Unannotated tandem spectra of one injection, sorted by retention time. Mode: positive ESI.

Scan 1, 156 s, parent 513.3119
89.0584 : 13%, 133.0858 : 39%, 144.0773 : 26%, 166.0895 : 13%, 177.1120 : 25%, 207.0549 : 18%, 251.0822 : 19%, 277.0972 : 18%, 511.2771 : 100%, 511.6120 : 99%

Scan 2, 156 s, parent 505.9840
89.0597 : 27%, 133.0856 : 100%, 144.0770 : 19%, 152.0597 : 12%, 166.0901 : 18%, 174.0737 : 19%, 177.1122 : 83%, 221.1393 : 27%, 251.0802 : 12%, 283.1770 : 17%

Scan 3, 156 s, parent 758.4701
89.0588 : 32%, 133.0866 : 100%, 144.0765 : 31%, 166.0899 : 39%, 177.1118 : 69%, 188.1035 : 35%, 221.1403 : 33%, 755.4196 : 41%, 755.9223 : 35%, 756.4284 : 33%

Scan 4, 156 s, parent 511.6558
89.0594 : 26%, 124.0805 : 16%, 133.0854 : 100%, 146.0941 : 17%, 177.1121 : 81%, 221.1394 : 20%, 349.1848 : 21%, 393.2105 : 20%, 437.2366 : 21%, 481.2641 : 24%

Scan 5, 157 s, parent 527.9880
133.0861 : 38%, 144.0773 : 19%, 166.0910 : 14%, 177.1122 : 29%, 207.0545 : 11%, 221.1388 : 13%, 251.0800 : 14%, 277.0977 : 14%, 525.9521 : 97%, 526.2864 : 100%

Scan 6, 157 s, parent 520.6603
89.0587 : 27%, 133.0859 : 100%, 144.0778 : 20%, 166.0905 : 10%, 174.0729 : 11%, 177.1119 : 71%, 188.1041 : 15%, 196.0856 : 12%, 221.1394 : 20%, 437.2348 : 9%

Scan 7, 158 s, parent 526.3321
89.0599 : 19%, 133.0858 : 100%, 144.0768 : 29%, 166.0904 : 25%, 177.1123 : 55%, 196.0870 : 13%, 221.1394 : 18%, 251.0816 : 19%, 277.0961 : 13%, 393.2086 : 16%

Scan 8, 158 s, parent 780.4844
89.0599 : 25%, 133.0859 : 100%, 144.0770 : 21%, 146.0956 : 13%, 177.1119 : 69%, 188.1041 : 14%, 221.1395 : 27%, 777.4324 : 15%, 777.9352 : 20%, 778.4366 : 15%

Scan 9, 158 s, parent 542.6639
133.0859 : 42%, 144.0770 : 29%, 156.0772 : 46%, 166.0904 : 16%, 177.1118 : 27%, 492.3233 : 23%, 510.3334 : 25%, 528.3443 : 18%, 540.6274 : 97%, 540.9621 : 100%

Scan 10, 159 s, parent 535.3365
89.0587 : 28%, 133.0863 : 100%, 144.0767 : 22%, 166.0903 : 26%, 177.1124 : 71%, 188.1033 : 18%, 196.0877 : 12%, 221.1391 : 22%, 283.1781 : 16%, 525.2894 : 12%

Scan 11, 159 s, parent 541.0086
89.0584 : 30%, 102.0674 : 22%, 133.0855 : 100%, 144.0775 : 41%, 166.0903 : 24%, 177.1124 : 81%, 188.1037 : 23%, 221.1397 : 24%, 437.2367 : 18%, 525.2882 : 18%

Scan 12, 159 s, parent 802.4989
89.0597 : 15%, 133.0857 : 100%, 144.0783 : 23%, 166.0892 : 19%, 177.1116 : 60%, 221.1396 : 21%, 283.1768 : 9%, 799.4469 : 21%, 799.9479 : 16%, 800.4546 : 10%

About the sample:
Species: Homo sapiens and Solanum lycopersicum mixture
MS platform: maXis
Serum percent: 25
Extract: 70/30 methanol/water, SPE Oasis HLB
Material: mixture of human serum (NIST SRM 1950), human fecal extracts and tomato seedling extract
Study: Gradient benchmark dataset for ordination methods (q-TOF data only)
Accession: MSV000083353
